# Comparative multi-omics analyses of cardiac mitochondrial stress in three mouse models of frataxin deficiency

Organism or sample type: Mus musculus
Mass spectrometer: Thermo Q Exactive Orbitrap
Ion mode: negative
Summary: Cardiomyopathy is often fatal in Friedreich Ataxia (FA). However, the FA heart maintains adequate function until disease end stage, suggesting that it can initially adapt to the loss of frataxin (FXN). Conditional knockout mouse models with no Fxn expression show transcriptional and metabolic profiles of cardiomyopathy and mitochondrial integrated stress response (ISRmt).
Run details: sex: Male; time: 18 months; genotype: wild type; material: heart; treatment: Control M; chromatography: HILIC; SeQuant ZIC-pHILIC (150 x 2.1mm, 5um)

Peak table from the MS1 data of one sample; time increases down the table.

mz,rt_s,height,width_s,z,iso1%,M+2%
141.067,936,1.3e4,29,-,-,-
187.015,936,1.3e4,12,-,-,-
150.001,937,3.0e4,9,-,-,-
132.057,937,1.7e4,20,-,-,-
117.023,937,1.7e4,23,-,-,-
128.040,937,1.6e4,15,-,-,-
156.925,937,1.5e4,54,-,-,-
193.062,937,1.4e4,40,-,-,-
154.928,939,3.9e4,150,-,-,-
144.045,939,2.3e4,198,-,-,-
312.903,939,1.4e4,30,-,-,-
338.988,940,3.5e4,53,-,-,-
181.947,940,1.8e4,130,-,-,-
137.072,940,1.5e4,13,-,-,-
89.046,940,1.5e4,65,-,-,-
205.071,940,1.4e4,17,-,-,-
135.056,941,1.9e4,188,-,-,-
170.997,941,1.4e4,26,-,-,-
239.140,944,2.2e4,145,-,-,-
128.030,944,1.6e4,44,-,-,-
231.087,944,1.3e4,9,-,-,-
98.967,945,3.9e4,182,-,-,-
347.060,945,2.7e4,25,-,-,-
180.041,945,1.5e4,41,-,-,-
83.014,945,1.5e4,46,-,-,-
385.090,945,1.4e4,16,-,-,-
109.000,945,1.3e4,33,-,-,-
156.005,947,5.3e4,250,-,-,-
177.032,947,3.8e4,383,-,-,-
237.124,947,3.4e4,252,-,-,-
385.016,947,2.1e4,20,-,-,-
169.050,948,3.2e4,262,-,-,-
150.001,948,2.9e4,7,-,-,-
177.034,948,2.5e4,57,-,-,-
237.871,948,2.2e4,34,-,-,-
208.934,948,2.2e4,57,-,-,-
137.986,948,2.0e4,57,-,-,-
155.010,948,1.9e4,251,-,-,-
191.046,948,1.8e4,141,-,-,-
209.057,948,1.4e4,17,-,-,-
136.015,948,1.4e4,21,-,-,-
203.057,949,3.6e4,24,-,-,-
201.113,949,2.3e4,293,-,-,-
287.110,949,2.0e4,21,-,-,-
230.076,949,1.8e4,21,-,-,-
242.872,949,1.6e4,12,-,-,-
128.072,949,1.3e4,16,-,-,-
265.057,951,6.3e4,24,-,-,-
169.098,951,2.1e4,212,-,-,-
140.012,951,1.4e4,41,-,-,-
227.101,952,8.2e4,26,-,-,-
240.871,952,2.9e4,36,-,-,-
162.893,952,2.3e4,37,-,-,-
170.082,952,1.8e4,178,-,-,-
165.041,952,1.3e4,64,-,-,-
601.008,952,1.3e4,7,-,-,-
579.026,953,4.9e4,16,-,-,-
303.087,953,2.3e4,21,-,-,-
238.870,954,2.7e4,34,-,-,-
146.095,954,1.5e4,13,-,-,-
160.892,954,1.4e4,16,-,-,-
187.061,954,1.3e4,9,-,-,-
234.872,956,1.9e4,26,-,-,-
159.894,956,1.3e4,17,-,-,-
289.010,957,2.2e4,15,-,-,-
117.056,958,8.2e4,296,-,-,-
168.005,958,2.0e4,131,-,-,-
128.040,958,1.6e4,8,-,-,-
150.001,960,3.1e4,13,-,-,-
177.048,960,2.9e4,34,-,-,-
89.027,960,2.7e4,20,-,-,-
97.041,960,1.3e4,40,-,-,-
218.006,961,3.5e4,269,-,-,-
239.871,961,1.3e4,23,-,-,-
128.040,964,1.5e4,9,-,-,-
203.023,965,3.9e4,274,-,-,-
89.045,965,1.4e4,48,-,-,-
119.025,966,2.1e4,37,-,-,-
183.041,966,1.4e4,24,-,-,-
193.050,966,1.4e4,32,-,-,-
163.999,968,1.3e4,24,-,-,-
134.025,969,4.9e4,253,-,-,-
235.953,969,2.7e4,57,-,-,-
128.040,969,1.6e4,14,-,-,-
117.023,969,1.5e4,21,-,-,-
172.958,970,2.8e4,124,-,-,-
391.039,973,1.4e4,16,-,-,-
162.982,974,1.7e4,96,-,-,-
192.958,976,2.4e4,176,-,-,-
331.093,976,2.0e4,21,-,-,-
206.046,976,1.6e4,168,-,-,-
166.062,976,1.5e4,74,-,-,-
235.046,976,1.4e4,32,-,-,-
255.107,977,1.3e5,26,-,-,-
131.082,977,1.1e5,25,-,-,-
293.063,977,5.5e4,22,-,-,-
231.063,977,3.3e4,25,-,-,-
337.110,977,3.3e4,24,-,-,-
375.066,977,2.1e4,25,-,-,-
115.023,977,1.9e4,207,-,-,-
312.903,977,1.7e4,64,-,-,-
187.015,977,1.5e4,22,-,-,-
271.081,978,4.8e4,24,-,-,-
213.186,978,1.6e4,11,-,-,-
205.071,978,1.4e4,40,-,-,-
154.026,980,4.2e4,256,-,-,-
187.061,980,1.8e4,36,-,-,-
72.009,980,1.7e4,137,-,-,-
183.041,980,1.4e4,48,-,-,-
174.102,981,2.4e4,22,-,-,-
369.198,981,2.0e4,12,-,-,-
128.072,981,1.8e4,62,-,-,-
156.078,981,1.8e4,12,-,-,-
150.001,982,2.9e4,24,-,-,-
209.081,982,2.7e4,26,-,-,-
241.092,982,1.9e4,21,-,-,-
185.154,982,1.3e4,18,-,-,-
128.031,984,1.5e4,12,-,-,-
166.994,984,1.4e4,11,-,-,-
183.077,984,1.3e4,8,-,-,-
114.936,985,5.7e4,92,-,-,-
105.038,985,2.6e4,287,-,-,-
128.040,985,1.5e4,23,-,-,-
119.025,986,2.0e4,41,-,-,-
140.986,986,1.7e4,134,-,-,-
122.061,986,1.4e4,44,-,-,-
203.046,986,1.4e4,25,-,-,-
89.002,986,1.3e4,77,-,-,-
231.006,988,1.9e4,178,-,-,-
213.067,988,1.3e4,26,-,-,-
119.039,989,1.8e4,12,-,-,-
195.066,989,1.6e4,108,-,-,-
177.048,990,2.7e4,29,-,-,-
196.895,990,1.8e4,53,-,-,-
180.041,990,1.7e4,89,-,-,-
117.023,990,1.5e4,7,-,-,-
160.061,991,2.1e4,261,-,-,-
161.913,991,1.5e4,19,-,-,-
163.999,993,1.3e4,33,-,-,-
394.906,994,2.1e4,102,-,-,-
202.987,995,5.2e4,245,-,-,-
358.942,995,1.7e4,12,-,-,-
209.057,995,1.5e4,60,-,-,-
114.030,997,1.7e4,5,-,-,-
119.039,997,1.7e4,19,-,-,-
157.033,997,1.5e4,63,-,-,-
292.958,998,4.6e4,102,-,-,-
130.042,999,5.1e4,124,-,-,-
391.532,999,2.2e4,15,-,-,-
238.981,999,1.7e4,82,-,-,-
535.084,999,1.4e4,19,-,-,-
146.036,999,1.4e4,60,-,-,-
173.056,999,1.4e4,24,-,-,-
117.023,999,1.3e4,29,-,-,-
173.035,1001,1.4e4,24,-,-,-
134.897,1002,3.1e4,36,-,-,-
150.001,1002,2.9e4,25,-,-,-
196.984,1002,2.1e4,31,-,-,-
144.992,1002,1.9e4,235,-,-,-
273.883,1002,1.9e4,64,-,-,-
106.023,1002,1.6e4,73,-,-,-
186.041,1002,1.6e4,15,-,-,-
112.981,1002,1.4e4,135,-,-,-
190.051,1003,2.5e4,254,-,-,-
219.007,1003,1.8e4,80,-,-,-
97.041,1003,1.5e4,29,-,-,-
256.991,1005,6.1e4,134,-,-,-
177.048,1006,2.6e4,29,-,-,-
406.902,1006,1.8e4,89,-,-,-
166.054,1006,1.7e4,106,-,-,-
328.925,1007,6.0e4,57,-,-,-
276.941,1007,2.4e4,89,-,-,-
214.981,1009,3.8e4,130,-,-,-
216.854,1009,3.5e4,43,-,-,-
137.072,1009,1.6e4,51,-,-,-
223.029,1009,1.4e4,13,-,-,-
128.040,1009,1.3e4,8,-,-,-
272.883,1010,7.7e4,68,-,-,-
176.035,1010,5.2e4,415,-,-,-
164.028,1010,2.0e4,242,-,-,-
177.055,1010,1.9e4,84,-,-,-
358.942,1010,1.6e4,49,-,-,-
127.076,1010,1.6e4,56,-,-,-
119.039,1010,1.6e4,16,-,-,-
187.010,1011,3.1e4,210,-,-,-
138.067,1011,1.3e4,19,-,-,-
89.021,1013,2.8e4,44,-,-,-
132.946,1013,1.4e4,11,-,-,-
154.034,1013,1.4e4,16,-,-,-
128.018,1014,2.4e4,292,-,-,-
118.030,1014,2.1e4,248,-,-,-
171.041,1014,1.6e4,146,-,-,-
207.066,1014,1.3e4,13,-,-,-
165.041,1015,1.5e4,21,-,-,-
196.025,1015,1.4e4,16,-,-,-
99.028,1015,1.3e4,40,-,-,-
192.103,1015,1.3e4,16,-,-,-
196.903,1017,3.4e4,78,-,-,-
148.023,1017,2.6e4,284,-,-,-
119.025,1017,2.2e4,44,-,-,-
200.056,1017,1.7e4,90,-,-,-
119.039,1017,1.5e4,19,-,-,-
505.988,1017,1.4e4,21,-,-,-
249.019,1017,1.4e4,21,-,-,-
161.913,1017,1.3e4,23,-,-,-
156.049,1017,1.3e4,11,-,-,-
177.019,1018,5.1e4,417,-,-,-
201.077,1018,1.5e4,53,-,-,-
299.006,1019,5.3e4,98,-,-,-
108.996,1019,2.1e4,199,-,-,-
144.981,1019,1.9e4,231,-,-,-
187.061,1019,1.6e4,44,-,-,-
159.041,1019,1.3e4,27,-,-,-
167.035,1021,5.6e4,297,-,-,-
198.077,1021,1.6e4,61,-,-,-
192.911,1022,4.5e4,78,-,-,-
138.056,1022,3.9e4,332,-,-,-
250.947,1022,2.9e4,104,-,-,-
168.041,1022,1.5e4,36,-,-,-
181.050,1024,2.2e4,261,-,-,-
205.071,1024,1.5e4,39,-,-,-
195.906,1025,1.3e5,81,-,-,-
114.934,1025,8.0e4,72,-,-,-
138.031,1025,6.1e4,259,-,-,-
96.987,1025,2.8e4,290,-,-,-
82.972,1025,1.8e4,166,-,-,-
158.939,1025,1.7e4,71,-,-,-
334.969,1025,1.6e4,92,-,-,-
142.996,1025,1.4e4,15,-,-,-
118.927,1026,4.1e4,72,-,-,-
154.993,1026,2.5e4,260,-,-,-
132.900,1027,5.5e4,73,-,-,-
133.041,1027,2.9e4,255,-,-,-
195.041,1027,2.1e4,271,-,-,-
193.050,1027,1.6e4,55,-,-,-
134.897,1029,2.8e4,32,-,-,-
169.025,1029,1.9e4,258,-,-,-
156.001,1029,1.6e4,80,-,-,-
129.067,1029,1.5e4,8,-,-,-
185.057,1029,1.5e4,72,-,-,-
374.961,1029,1.3e4,33,-,-,-
114.030,1030,2.3e4,25,-,-,-
150.056,1031,6.5e4,359,-,-,-
119.039,1031,1.7e4,20,-,-,-
135.895,1033,1.3e5,75,-,-,-
161.024,1033,4.7e4,293,-,-,-
137.892,1033,4.4e4,71,-,-,-
123.045,1033,3.5e4,256,-,-,-
177.048,1033,2.8e4,33,-,-,-
150.001,1033,2.8e4,28,-,-,-
175.051,1033,2.4e4,256,-,-,-
201.077,1033,1.4e4,23,-,-,-
117.023,1033,1.3e4,23,-,-,-
111.028,1034,2.9e4,157,-,-,-
149.036,1034,2.4e4,282,-,-,-
197.045,1034,1.9e4,170,-,-,-
125.061,1034,1.7e4,61,-,-,-
199.097,1034,1.5e4,24,-,-,-
175.025,1034,1.5e4,25,-,-,-
263.035,1035,8.5e4,182,-,-,-
177.032,1035,3.6e4,57,-,-,-
213.026,1035,1.8e4,175,-,-,-
120.045,1035,1.6e4,123,-,-,-
132.057,1035,1.5e4,51,-,-,-
166.994,1035,1.5e4,49,-,-,-
186.041,1035,1.4e4,32,-,-,-
391.021,1037,6.2e4,358,-,-,-
202.026,1037,3.1e4,255,-,-,-
130.061,1037,3.0e4,126,-,-,-
119.025,1037,2.5e4,27,-,-,-
116.043,1037,2.4e4,290,-,-,-
164.957,1037,2.2e4,102,-,-,-
89.002,1037,1.3e4,15,-,-,-
201.906,1037,1.3e4,28,-,-,-
222.028,1038,4.8e4,160,-,-,-
91.004,1038,4.5e4,200,-,-,-
261.017,1038,2.4e4,61,-,-,-
89.045,1038,1.5e4,44,-,-,-
195.006,1038,1.4e4,7,-,-,-
291.027,1039,5.3e4,297,-,-,-
89.027,1039,2.4e4,41,-,-,-
122.061,1039,1.7e4,16,-,-,-
84.991,1039,1.5e4,28,-,-,-
198.931,1039,1.3e4,13,-,-,-
94.030,1041,9.0e4,392,-,-,-
120.035,1041,4.0e4,224,-,-,-
177.048,1041,2.8e4,20,-,-,-
199.061,1041,1.4e4,12,-,-,-
249.061,1041,1.3e4,17,-,-,-
283.028,1042,3.5e4,102,-,-,-
115.023,1042,2.0e4,51,-,-,-
175.040,1042,1.7e4,155,-,-,-
164.998,1044,6.2e4,135,-,-,-
177.034,1044,2.8e4,9,-,-,-
141.012,1044,1.6e4,15,-,-,-
121.031,1045,1.0e5,51,1,12,-
125.024,1045,9.9e4,421,-,-,-
149.024,1045,6.5e4,362,-,-,-
89.027,1045,2.5e4,9,-,-,-
188.035,1045,2.2e4,260,-,-,-
204.970,1045,1.9e4,35,-,-,-
193.062,1045,1.5e4,77,-,-,-
109.029,1046,1.0e5,291,-,-,-
151.040,1046,9.9e4,326,-,-,-
163.040,1046,5.3e4,391,-,-,-
139.040,1046,4.2e4,293,-,-,-
153.055,1046,2.5e4,255,-,-,-
143.021,1046,2.4e4,37,-,-,-
175.061,1046,1.6e4,52,-,-,-
166.062,1046,1.4e4,28,-,-,-
99.006,1048,1.3e5,175,1,14,-
123.056,1048,9.0e4,422,-,-,-
142.996,1048,2.1e4,17,-,-,-
119.039,1048,1.8e4,11,-,-,-
209.004,1048,1.6e4,24,-,-,-
169.098,1048,1.5e4,32,-,-,-
116.972,1049,1.2e5,59,-,-,-
146.966,1049,1.0e5,27,-,-,-
137.003,1049,9.7e4,166,-,-,-
207.009,1049,7.7e4,126,-,-,-
260.975,1049,6.3e4,67,-,-,-
305.023,1049,5.5e4,27,-,-,-
181.009,1049,4.0e4,56,-,-,-
112.937,1049,2.4e4,8,-,-,-
345.015,1049,1.4e4,17,-,-,-
154.022,1049,1.4e4,20,-,-,-
143.991,1050,6.0e4,33,-,-,-
282.957,1050,4.9e4,52,-,-,-
246.981,1050,3.6e4,28,-,-,-
381.009,1050,3.2e4,19,-,-,-
130.061,1050,2.4e4,13,-,-,-
387.026,1050,2.3e4,21,-,-,-
162.056,1050,2.2e4,287,-,-,-
114.030,1050,2.1e4,19,-,-,-
112.989,1050,2.0e4,12,-,-,-
